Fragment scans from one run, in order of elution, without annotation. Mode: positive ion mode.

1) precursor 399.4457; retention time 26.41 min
Mz = [381.419,289.330,217.123,262.804,198.986,205.239]
intensity = [1.00,0.20,0.12,0.06,0.04,0.04]

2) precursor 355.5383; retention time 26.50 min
Mz = [267.089,172.860,323.289,219.119,220.271,297.146,285.064,243.271,298.077,295.342]
intensity = [1.00,0.62,0.46,0.25,0.19,0.19,0.17,0.17,0.10,0.09]

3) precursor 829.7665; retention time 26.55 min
Mz = [519.485,551.481,731.775,453.399,520.663,771.792,804.885,552.423,799.912]
intensity = [1.00,0.97,0.13,0.11,0.09,0.06,0.06,0.05,0.04]

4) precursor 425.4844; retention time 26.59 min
Mz = [365.395,281.203,366.372,367.420,389.371,259.038,309.045,407.313,215.193,369.153]
intensity = [1.00,0.28,0.11,0.05,0.05,0.05,0.05,0.05,0.04,0.04]

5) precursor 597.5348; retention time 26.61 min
Mz = [461.337,341.313,539.575,325.335,285.253,462.523]
intensity = [1.00,0.23,0.22,0.22,0.15,0.12]

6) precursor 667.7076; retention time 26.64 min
Mz = [597.576,373.357,317.238,598.735,649.722,501.555,569.506,529.511,555.843]
intensity = [1.00,0.82,0.72,0.23,0.15,0.10,0.08,0.05,0.04]

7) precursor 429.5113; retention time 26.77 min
Mz = [317.126,301.214,318.220,188.915,168.992]
intensity = [1.00,0.16,0.11,0.10,0.05]

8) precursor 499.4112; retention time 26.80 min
Mz = [481.463,467.461,441.421,482.467,271.277,427.480,466.509,411.389,469.506]
intensity = [1.00,0.94,0.69,0.12,0.12,0.12,0.07,0.05,0.05]

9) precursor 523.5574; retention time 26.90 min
Mz = [393.355,508.500,453.435,493.532,394.357,491.529,454.408,492.772,505.578,494.510]
intensity = [1.00,0.85,0.46,0.37,0.27,0.21,0.14,0.13,0.09,0.08]

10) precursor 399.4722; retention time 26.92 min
Mz = [243.074,300.274,156.067,341.299,244.117,339.087,151.142,329.319,310.699,209.218]
intensity = [1.00,0.97,0.40,0.39,0.32,0.23,0.15,0.11,0.08,0.08]

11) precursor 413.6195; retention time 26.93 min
Mz = [395.457,303.321]
intensity = [1.00,0.16]

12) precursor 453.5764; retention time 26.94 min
Mz = [435.438,417.464,438.914,331.291,395.143,409.167,394.307,353.112,408.472,351.200]
intensity = [1.00,0.66,0.32,0.24,0.16,0.15,0.15,0.14,0.12,0.09]

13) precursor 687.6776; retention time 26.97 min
Mz = [391.324,335.388,587.699,375.212,573.632,669.599,319.358,547.524,575.567,574.448]
intensity = [1.00,0.94,0.46,0.31,0.25,0.25,0.12,0.11,0.10,0.07]

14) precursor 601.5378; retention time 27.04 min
Mz = [527.606,583.471,521.550,543.086,528.564,449.314,565.534,249.173,465.383,543.688]
intensity = [1.00,0.63,0.52,0.26,0.20,0.15,0.15,0.15,0.12,0.11]

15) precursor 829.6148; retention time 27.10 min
Mz = [811.706,662.646,519.541,702.687,551.513,691.835,661.583,743.744,812.738,701.806]
intensity = [1.00,0.86,0.54,0.35,0.26,0.22,0.19,0.17,0.17,0.15]

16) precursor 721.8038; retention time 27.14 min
Mz = [433.441,581.742,434.413,663.773,582.634,691.694,579.385,546.836,453.401,661.799]
intensity = [1.00,0.74,0.49,0.38,0.36,0.23,0.22,0.20,0.17,0.17]

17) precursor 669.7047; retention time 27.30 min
Mz = [599.649,373.397,375.341,319.267,317.361,651.610,600.647,301.359,571.696,499.438]
intensity = [1.00,0.93,0.56,0.47,0.36,0.18,0.14,0.10,0.08,0.08]

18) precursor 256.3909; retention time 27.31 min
Mz = [115.957,129.992,172.091,186.154,158.183,144.024,134.992,82.882,214.268,96.877]
intensity = [1.00,0.74,0.70,0.59,0.44,0.29,0.28,0.25,0.25,0.22]

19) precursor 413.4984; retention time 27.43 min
Mz = [321.333,163.132,217.148,134.982,205.219,209.144,167.111,149.006,223.258,177.113]
intensity = [1.00,0.12,0.11,0.11,0.11,0.09,0.09,0.09,0.08,0.08]

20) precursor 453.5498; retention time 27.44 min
Mz = [435.491,417.418,317.369,407.260,255.300,423.397,395.995,210.976,365.273,290.802]
intensity = [1.00,0.41,0.20,0.13,0.13,0.11,0.10,0.10,0.09,0.08]

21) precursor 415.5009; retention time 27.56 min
Mz = [171.982,300.309,397.385,357.336,203.967,243.098,172.973]
intensity = [1.00,0.37,0.21,0.07,0.06,0.05,0.04]

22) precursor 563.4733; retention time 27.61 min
Mz = [427.480,395.257,347.268,461.409,433.480,505.584,552.081,363.284,533.523,391.468]
intensity = [1.00,0.33,0.14,0.13,0.12,0.11,0.07,0.07,0.06,0.05]

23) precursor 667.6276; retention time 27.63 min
Mz = [373.424,317.282,597.567,315.304,371.387,499.193,582.877,649.466]
intensity = [1.00,0.94,0.15,0.07,0.06,0.05,0.05,0.04]

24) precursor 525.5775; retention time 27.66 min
Mz = [395.412,493.471,458.160,398.122,496.367,487.872,495.538,507.496,479.525]
intensity = [1.00,0.26,0.09,0.07,0.06,0.05,0.04,0.04,0.04]

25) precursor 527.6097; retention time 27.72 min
Mz = [509.654,395.459,396.260,497.457,398.380,327.731,459.650,469.471,374.940,409.949]
intensity = [1.00,0.89,0.89,0.22,0.19,0.18,0.15,0.14,0.14,0.14]

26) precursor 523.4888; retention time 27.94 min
Mz = [211.028,267.114,505.538,491.425,393.333,501.381,394.331,405.261,268.069,438.754]
intensity = [1.00,0.74,0.16,0.13,0.11,0.08,0.06,0.05,0.05,0.04]

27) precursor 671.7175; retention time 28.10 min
Mz = [375.323,319.334,653.807,301.293]
intensity = [1.00,0.46,0.29,0.08]

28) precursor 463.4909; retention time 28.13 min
Mz = [327.400,445.504,337.314,377.350,199.171]
intensity = [1.00,0.51,0.24,0.11,0.07]

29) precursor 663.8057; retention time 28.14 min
Mz = [645.689,581.733,407.346,646.644,605.441,493.268,573.711,582.713,603.433,563.659]
intensity = [1.00,0.84,0.36,0.35,0.34,0.26,0.25,0.23,0.20,0.16]

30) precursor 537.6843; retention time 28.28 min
Mz = [519.517,491.516,403.741,477.397,301.284,478.482,469.466,450.018,501.117,381.470]
intensity = [1.00,0.31,0.28,0.25,0.22,0.20,0.20,0.20,0.20,0.19]

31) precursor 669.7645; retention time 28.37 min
Mz = [317.250,373.320,375.324,651.812]
intensity = [1.00,0.91,0.17,0.08]

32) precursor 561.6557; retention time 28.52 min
Mz = [249.095,305.173,561.648,250.204,525.599]
intensity = [1.00,0.37,0.21,0.07,0.04]

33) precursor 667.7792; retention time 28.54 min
Mz = [333.411,389.470,569.620,317.339,650.324,570.734,635.506,649.650,332.800,555.704]
intensity = [1.00,0.61,0.15,0.10,0.06,0.06,0.05,0.05,0.05,0.04]

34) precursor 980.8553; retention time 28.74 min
Mz = [890.047,963.027,605.137,881.805,836.563,902.046,852.366,907.795,355.256,694.687]
intensity = [1.00,0.63,0.60,0.52,0.48,0.46,0.46,0.37,0.36,0.35]

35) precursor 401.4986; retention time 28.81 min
Mz = [383.434,355.277,275.002,343.334,333.076,327.326,216.983,317.114,386.388,384.341]
intensity = [1.00,0.58,0.32,0.31,0.30,0.22,0.17,0.13,0.11,0.10]

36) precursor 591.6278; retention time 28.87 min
Mz = [279.281,335.185,573.479,280.253,559.904]
intensity = [1.00,0.47,0.15,0.09,0.06]

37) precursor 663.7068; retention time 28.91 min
Mz = [407.494,351.283,593.716,543.567,645.670,605.769]
intensity = [1.00,0.70,0.19,0.09,0.08,0.04]

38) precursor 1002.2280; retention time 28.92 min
Mz = [902.375,958.079,874.453,954.492,723.468,888.451,900.201,943.872,681.829,896.956]
intensity = [1.00,0.53,0.50,0.44,0.36,0.33,0.30,0.30,0.30,0.27]

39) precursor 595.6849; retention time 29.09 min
Mz = [283.234,339.238,509.493,469.503,577.487,535.659,331.356,578.712,551.613,537.497]
intensity = [1.00,0.69,0.21,0.17,0.10,0.10,0.08,0.05,0.05,0.04]

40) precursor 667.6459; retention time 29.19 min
Mz = [649.607,557.591,540.498,580.693,621.572,333.344,581.677,539.454,597.754,541.615]
intensity = [1.00,0.54,0.52,0.46,0.35,0.33,0.32,0.32,0.32,0.26]

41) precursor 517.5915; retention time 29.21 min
Mz = [473.569,499.496,401.659,459.400,400.890,457.463,472.858,390.826,253.101,471.539]
intensity = [1.00,0.41,0.20,0.19,0.13,0.12,0.10,0.10,0.10,0.09]

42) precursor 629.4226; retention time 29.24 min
Mz = [571.720,611.741,609.820,612.728,500.887,560.801,541.328,590.659,583.625,556.567]
intensity = [1.00,0.87,0.37,0.29,0.23,0.22,0.19,0.17,0.16,0.14]

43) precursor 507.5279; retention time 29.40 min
Mz = [251.161,195.090,381.286,449.444,243.249,420.915,438.910,171.077,475.069,422.407]
intensity = [1.00,0.85,0.58,0.29,0.16,0.13,0.12,0.12,0.12,0.12]

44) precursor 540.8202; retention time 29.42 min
Mz = [500.597,424.997,522.613,523.662,504.979,311.300,417.435,472.890,268.236,263.304]
intensity = [1.00,0.61,0.56,0.50,0.45,0.37,0.33,0.31,0.28,0.26]

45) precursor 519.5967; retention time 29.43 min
Mz = [263.193,207.017,401.899,451.776,461.494,264.244]
intensity = [1.00,0.53,0.05,0.05,0.04,0.04]

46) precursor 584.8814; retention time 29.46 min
Mz = [567.709,548.641,553.665,566.524,357.119,505.013,458.935,527.835,549.706,385.416]
intensity = [1.00,0.76,0.55,0.36,0.27,0.27,0.22,0.20,0.18,0.16]

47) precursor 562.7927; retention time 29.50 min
Mz = [534.604,533.636,503.473,251.131,493.556,548.547,495.243,502.514,516.971,392.773]
intensity = [1.00,0.88,0.66,0.50,0.49,0.45,0.42,0.40,0.38,0.37]

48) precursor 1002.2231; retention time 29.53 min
Mz = [626.537,887.883,943.805,938.589,965.914,982.863,448.259,718.579,983.588,937.018]
intensity = [1.00,0.62,0.57,0.57,0.48,0.40,0.40,0.39,0.38,0.37]

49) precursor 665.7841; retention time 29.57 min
Mz = [409.379,353.369,665.777,565.563,607.539,647.752,507.517]
intensity = [1.00,0.92,0.23,0.11,0.09,0.07,0.06]

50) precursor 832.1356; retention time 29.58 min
Mz = [637.373,731.471,814.344,606.617,767.503,734.481,732.206,575.137,587.624,455.493]
intensity = [1.00,0.94,0.66,0.51,0.37,0.35,0.34,0.33,0.32,0.31]

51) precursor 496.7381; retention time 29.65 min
Mz = [429.027,370.743,380.819,428.424,465.345,451.462,439.144,479.518,436.256,384.322]
intensity = [1.00,0.86,0.70,0.64,0.45,0.40,0.30,0.26,0.22,0.21]

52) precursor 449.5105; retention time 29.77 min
Mz = [337.276,380.925,216.839,403.409,431.485,369.439,417.707,434.371,404.897,332.912]
intensity = [1.00,0.93,0.37,0.26,0.21,0.21,0.20,0.16,0.13,0.13]

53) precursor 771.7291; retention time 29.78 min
Mz = [492.450,493.492,521.465,491.394,520.499,519.506]
intensity = [1.00,0.95,0.48,0.44,0.40,0.16]

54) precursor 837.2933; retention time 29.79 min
Mz = [817.945,817.299,734.256,778.853,677.584]
intensity = [1.00,0.50,0.08,0.05,0.04]

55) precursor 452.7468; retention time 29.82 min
Mz = [385.061,216.956,379.268,396.378,395.187,435.920,435.129,323.070,433.183,371.441]
intensity = [1.00,0.33,0.28,0.19,0.18,0.16,0.12,0.11,0.10,0.09]

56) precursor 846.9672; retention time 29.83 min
Mz = [652.393,828.821,827.818,746.704,770.792,704.382,653.023,817.947,832.842,779.017]
intensity = [1.00,0.83,0.64,0.63,0.47,0.46,0.46,0.41,0.41,0.40]

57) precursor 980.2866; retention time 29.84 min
Mz = [961.922,685.732,865.759,941.614,667.731,604.658,681.731,682.809,950.589,936.069]
intensity = [1.00,0.75,0.62,0.43,0.42,0.41,0.38,0.37,0.36,0.36]

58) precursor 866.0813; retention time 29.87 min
Mz = [846.702,582.737,724.089,847.889,831.892,724.949,681.583,807.633,848.715]
intensity = [1.00,0.79,0.66,0.19,0.07,0.06,0.05,0.04,0.04]

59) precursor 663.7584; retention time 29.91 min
Mz = [607.473,551.491,351.433,491.481,645.742,519.567,563.573,626.965,495.521,505.525]
intensity = [1.00,0.67,0.55,0.55,0.31,0.16,0.16,0.12,0.11,0.09]

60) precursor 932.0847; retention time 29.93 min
Mz = [648.670,653.549,790.490,649.323,789.779,681.632,682.580,654.575,491.421,637.784]
intensity = [1.00,0.72,0.70,0.67,0.55,0.28,0.13,0.11,0.07,0.05]

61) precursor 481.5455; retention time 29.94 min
Mz = [413.134,452.446,445.499,451.507,463.494,423.373,407.739,444.661,303.964,437.468]
intensity = [1.00,0.66,0.61,0.57,0.56,0.47,0.42,0.37,0.25,0.19]

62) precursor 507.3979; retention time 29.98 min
Mz = [421.468,381.002,438.917,243.295,489.466,391.052,475.481,449.448,477.450,447.425]
intensity = [1.00,0.73,0.33,0.24,0.23,0.18,0.17,0.17,0.15,0.12]

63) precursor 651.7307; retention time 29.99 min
Mz = [373.407,581.567,299.229,633.661,582.628,335.325,619.514,553.704,431.324,533.898]
intensity = [1.00,0.53,0.28,0.11,0.07,0.07,0.06,0.05,0.05,0.04]

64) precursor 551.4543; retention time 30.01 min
Mz = [465.402,425.386,491.476,287.174,536.683,533.549,483.319,211.083,267.183,505.469]
intensity = [1.00,0.76,0.47,0.45,0.39,0.35,0.32,0.24,0.20,0.20]

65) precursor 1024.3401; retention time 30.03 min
Mz = [649.101,994.105,882.136,956.627,790.206,961.540,923.682,911.050,909.967,950.804]
intensity = [1.00,0.85,0.76,0.55,0.54,0.52,0.50,0.45,0.40,0.38]

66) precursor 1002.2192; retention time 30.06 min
Mz = [887.934,681.658,873.754,902.484,627.372,958.228,872.285,533.417,941.959,923.962]
intensity = [1.00,0.52,0.52,0.48,0.46,0.38,0.38,0.33,0.33,0.32]

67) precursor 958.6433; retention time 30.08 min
Mz = [885.047,858.261,903.700,685.715,816.600,847.444,830.939,873.934,914.985,929.654]
intensity = [1.00,0.70,0.51,0.49,0.47,0.44,0.44,0.39,0.37,0.34]

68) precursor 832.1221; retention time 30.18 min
Mz = [637.460,731.992,795.866,812.582,605.368,815.018,575.602,553.495,565.691,677.877]
intensity = [1.00,0.37,0.33,0.32,0.29,0.25,0.23,0.18,0.17,0.15]

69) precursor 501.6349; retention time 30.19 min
Mz = [375.394,147.863,415.359,483.539,443.522,468.201,465.552,414.272,441.108,287.171]
intensity = [1.00,0.38,0.24,0.20,0.14,0.08,0.08,0.07,0.07,0.06]

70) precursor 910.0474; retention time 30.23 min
Mz = [626.809,768.481,767.828,836.396,627.745]
intensity = [1.00,0.33,0.31,0.05,0.04]

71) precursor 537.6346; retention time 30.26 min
Mz = [225.142,281.157,469.328,449.414,494.512,479.570,519.558,411.053,420.313,397.800]
intensity = [1.00,0.68,0.17,0.15,0.08,0.08,0.07,0.06,0.05,0.04]

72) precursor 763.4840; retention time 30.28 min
Mz = [743.858,727.499,694.858,734.499,705.795,635.630,733.611,659.637,716.726,579.787]
intensity = [1.00,0.42,0.30,0.30,0.23,0.21,0.21,0.19,0.18,0.18]

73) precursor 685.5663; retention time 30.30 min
Mz = [349.330,627.755,405.384,667.699,513.563,625.619,542.942,651.216,599.741,675.559]
intensity = [1.00,0.36,0.32,0.25,0.20,0.18,0.18,0.15,0.14,0.14]

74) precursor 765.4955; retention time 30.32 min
Mz = [707.573,754.850,746.555,692.169,648.046,649.943,747.969,661.963,680.092,729.343]
intensity = [1.00,0.83,0.82,0.67,0.66,0.63,0.60,0.58,0.57,0.54]

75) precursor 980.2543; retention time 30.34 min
Mz = [697.736,893.622,685.171,866.190,521.468,685.870,667.630,880.452,832.023,905.203]
intensity = [1.00,0.96,0.72,0.68,0.58,0.58,0.54,0.49,0.49,0.45]

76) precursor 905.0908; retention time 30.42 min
Mz = [832.080,865.795,884.558,885.575,866.464,778.862,836.959,851.835,875.956,781.911]
intensity = [1.00,0.22,0.11,0.10,0.09,0.07,0.07,0.07,0.06,0.05]

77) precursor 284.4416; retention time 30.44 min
Mz = [101.949,87.869,116.015,130.086,200.181,214.262,198.912,158.054,242.229,110.998]
intensity = [1.00,0.51,0.46,0.36,0.35,0.28,0.20,0.15,0.14,0.12]

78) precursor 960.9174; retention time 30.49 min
Mz = [682.560,681.650,666.682,931.908,519.508,520.499,798.649,683.469,665.585,650.732]
intensity = [1.00,0.61,0.16,0.10,0.10,0.08,0.08,0.06,0.05,0.05]

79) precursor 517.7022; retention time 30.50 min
Mz = [499.669,500.651,401.159,459.722,468.702,474.311,457.481,486.713,284.009,443.714]
intensity = [1.00,0.60,0.54,0.48,0.45,0.45,0.35,0.35,0.26,0.23]

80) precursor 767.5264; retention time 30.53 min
Mz = [737.906,708.736,738.904,649.853,626.691,667.005,709.687,614.566,749.875,689.602]
intensity = [1.00,0.61,0.37,0.37,0.32,0.29,0.28,0.24,0.21,0.20]

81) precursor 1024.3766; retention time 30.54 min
Mz = [990.067,984.544,648.737,994.232,994.989,924.122,789.907,959.186,981.896,980.278]
intensity = [1.00,0.91,0.88,0.86,0.79,0.65,0.56,0.53,0.47,0.46]

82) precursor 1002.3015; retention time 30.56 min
Mz = [959.324,855.597,984.970,964.138,870.189,949.578,888.133,933.908,972.978,943.760]
intensity = [1.00,0.55,0.48,0.44,0.44,0.42,0.40,0.39,0.37,0.35]

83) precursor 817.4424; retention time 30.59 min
Mz = [535.678,799.852,717.123,757.819,675.727,798.779,523.585,744.868,749.423,561.527]
intensity = [1.00,0.73,0.72,0.67,0.65,0.63,0.58,0.57,0.49,0.48]

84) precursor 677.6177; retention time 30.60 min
Mz = [489.429,505.456,421.248,343.268,659.807,619.746,365.333,407.458,317.302,399.340]
intensity = [1.00,0.77,0.46,0.39,0.22,0.22,0.19,0.17,0.17,0.14]

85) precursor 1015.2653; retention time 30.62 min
Mz = [865.226,714.958,980.988]
intensity = [1.00,0.23,0.22]

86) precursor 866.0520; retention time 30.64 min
Mz = [846.412,847.025,582.531,723.724,724.485,583.402,847.890,853.784,665.663,587.323]
intensity = [1.00,0.89,0.72,0.58,0.57,0.47,0.14,0.07,0.07,0.06]

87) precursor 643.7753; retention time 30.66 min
Mz = [333.286,331.295,389.367,387.423,559.795,625.792,625.164,585.550,533.731,557.586]
intensity = [1.00,0.88,0.62,0.62,0.21,0.18,0.18,0.16,0.15,0.13]

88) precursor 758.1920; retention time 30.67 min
Mz = [281.094,503.189,341.175,429.147,249.132,414.981,657.641,265.070,728.105,699.764]
intensity = [1.00,0.26,0.23,0.23,0.15,0.15,0.14,0.12,0.10,0.09]

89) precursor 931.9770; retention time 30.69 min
Mz = [648.825,789.973,653.549,681.524,682.607,654.579,769.795]
intensity = [1.00,0.67,0.55,0.27,0.07,0.05,0.04]

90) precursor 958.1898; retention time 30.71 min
Mz = [899.769,938.831,663.640,647.744,681.719,858.311,664.720,929.414,843.829,903.153]
intensity = [1.00,0.91,0.67,0.54,0.46,0.41,0.40,0.36,0.35,0.34]

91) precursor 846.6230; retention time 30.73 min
Mz = [652.250,746.203,826.120,817.516,826.990,818.278,816.764,828.618,662.948,589.392]
intensity = [1.00,0.33,0.31,0.27,0.27,0.26,0.24,0.20,0.19,0.18]

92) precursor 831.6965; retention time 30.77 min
Mz = [731.430,637.067,637.812,763.275,812.894,587.613,755.849,787.718,820.912,705.406]
intensity = [1.00,0.61,0.38,0.21,0.21,0.18,0.18,0.17,0.17,0.16]

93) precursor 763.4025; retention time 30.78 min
Mz = [283.227,505.422,743.016,284.109,705.556,733.698,729.658,507.533,744.077,689.393]
intensity = [1.00,0.81,0.56,0.56,0.38,0.37,0.35,0.34,0.33,0.32]

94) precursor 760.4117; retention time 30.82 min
Mz = [281.158,283.115,282.173,505.127,343.139,341.121,503.329,430.311,429.210,417.279]
intensity = [1.00,0.67,0.36,0.26,0.19,0.18,0.17,0.16,0.16,0.15]

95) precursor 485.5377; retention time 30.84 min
Mz = [417.178,357.357,425.340,444.068,427.265,467.336,418.208,430.519,441.418,249.255]
intensity = [1.00,0.31,0.21,0.15,0.14,0.13,0.11,0.09,0.07,0.05]

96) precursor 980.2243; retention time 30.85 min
Mz = [746.373,697.662,906.778,937.903,866.590,685.817,683.724,879.865,667.793,960.208]
intensity = [1.00,0.94,0.80,0.56,0.52,0.48,0.36,0.34,0.34,0.33]

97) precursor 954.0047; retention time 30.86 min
Mz = [670.878,812.031,697.487,659.480,698.483,791.743,671.812]
intensity = [1.00,0.68,0.30,0.19,0.06,0.05,0.05]

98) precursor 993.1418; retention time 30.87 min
Mz = [843.102,846.941,697.846,692.917,699.715,698.821,919.719,908.980,798.636,796.684]
intensity = [1.00,0.17,0.13,0.13,0.12,0.11,0.11,0.09,0.08,0.07]

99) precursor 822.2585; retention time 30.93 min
Mz = [802.760,679.850,538.538,764.349,539.638,680.875,543.245,803.809,706.525,579.750]
intensity = [1.00,0.98,0.82,0.41,0.21,0.15,0.12,0.10,0.06,0.05]

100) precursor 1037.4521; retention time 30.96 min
Mz = [886.929,1002.997,1017.838,887.724,958.639,861.305,745.765,622.581,962.996,1008.319]
intensity = [1.00,0.96,0.70,0.36,0.28,0.26,0.25,0.22,0.19,0.19]

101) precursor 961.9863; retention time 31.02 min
Mz = [683.592,682.675,681.744,932.231,933.002,520.376,799.792,521.625,684.599,798.766]
intensity = [1.00,0.79,0.34,0.23,0.14,0.13,0.12,0.12,0.08,0.06]

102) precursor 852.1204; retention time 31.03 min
Mz = [832.679,831.941,833.885,835.141,822.988,791.782]
intensity = [1.00,0.37,0.11,0.08,0.07,0.05]

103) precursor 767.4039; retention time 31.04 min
Mz = [649.034,651.003,731.674,743.796,748.846,747.349,738.806,383.356,666.033,510.695]
intensity = [1.00,0.64,0.61,0.50,0.42,0.37,0.34,0.33,0.30,0.30]

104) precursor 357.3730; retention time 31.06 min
Mz = [269.127,298.168,321.388,231.030,341.296,325.309,289.064,266.928,311.300,339.229]
intensity = [1.00,0.79,0.73,0.33,0.30,0.26,0.26,0.24,0.22,0.15]

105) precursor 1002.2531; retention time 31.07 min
Mz = [982.561,626.661,958.656,902.291,681.573,888.791,972.104,695.552,920.683,874.084]
intensity = [1.00,0.79,0.70,0.65,0.62,0.61,0.52,0.47,0.46,0.43]

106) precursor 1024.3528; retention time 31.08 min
Mz = [649.003,995.234,994.004,956.480,790.606,896.105,1006.095,966.047,789.722,882.323]
intensity = [1.00,0.83,0.72,0.57,0.54,0.48,0.41,0.39,0.37,0.33]

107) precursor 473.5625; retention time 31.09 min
Mz = [357.343,415.198,427.434]
intensity = [1.00,0.98,0.07]

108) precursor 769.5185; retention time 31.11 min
Mz = [491.456,709.543,711.731,740.680,751.992,513.615,759.490,751.178,625.292,730.276]
intensity = [1.00,0.84,0.67,0.45,0.33,0.32,0.32,0.30,0.29,0.29]

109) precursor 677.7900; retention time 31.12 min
Mz = [421.307,365.382,579.654,607.648,647.729,507.544,619.600,366.420]
intensity = [1.00,0.97,0.10,0.08,0.07,0.05,0.05,0.04]

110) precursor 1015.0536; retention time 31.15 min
Mz = [865.088,715.047,981.008,980.402,970.735,995.684,865.921,946.636,954.821,826.805]
intensity = [1.00,0.32,0.14,0.11,0.10,0.09,0.06,0.06,0.05,0.05]

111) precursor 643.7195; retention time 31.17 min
Mz = [331.309,387.334,559.637,388.452]
intensity = [1.00,0.78,0.39,0.06]

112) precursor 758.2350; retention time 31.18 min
Mz = [281.265,341.233,265.190,503.159,429.138,519.584,355.272,249.051,479.468,414.877]
intensity = [1.00,0.20,0.15,0.13,0.12,0.11,0.10,0.10,0.09,0.09]

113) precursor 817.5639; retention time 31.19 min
Mz = [535.523,523.584,749.764,785.743,560.756,561.525,689.796,747.290,458.531,704.014]
intensity = [1.00,0.94,0.87,0.63,0.58,0.53,0.48,0.43,0.42,0.39]

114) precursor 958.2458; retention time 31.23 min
Mz = [846.654,884.996,858.267,938.391,940.018,884.144,679.730,900.139,876.473,928.102]
intensity = [1.00,0.86,0.67,0.65,0.57,0.48,0.42,0.41,0.33,0.32]

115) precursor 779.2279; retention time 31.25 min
Mz = [662.704,636.461,652.973,710.872,720.744,494.711,764.864,660.896,650.963,761.786]
intensity = [1.00,0.67,0.50,0.43,0.41,0.36,0.29,0.25,0.25,0.23]

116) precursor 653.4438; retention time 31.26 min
Mz = [615.773,375.378,317.171,617.583,635.632,301.219,535.304,318.781,373.331,527.046]
intensity = [1.00,0.23,0.17,0.14,0.11,0.10,0.08,0.08,0.08,0.05]

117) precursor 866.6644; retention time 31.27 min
Mz = [846.874,583.370,724.294,847.636,582.625]
intensity = [1.00,0.42,0.40,0.17,0.15]

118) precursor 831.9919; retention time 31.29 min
Mz = [637.399,773.625,817.579,731.698,763.227,813.609,659.714,670.807,814.229,538.747]
intensity = [1.00,0.29,0.19,0.16,0.16,0.14,0.14,0.13,0.12,0.12]

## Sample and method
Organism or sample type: Actaea racemosa
Instrument: LTQ XL
Preparation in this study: Plant material and supplements extracted; some extracts fractionated by water-methanol steps; analysed by LC-MS/MS on an LTQ XL.
Material: seed extract
Project: Analysis of botanicals and botanical supplements by LC-MS/MS-based molecular networking: approaches for annotating plant metabolites and authentication
MassIVE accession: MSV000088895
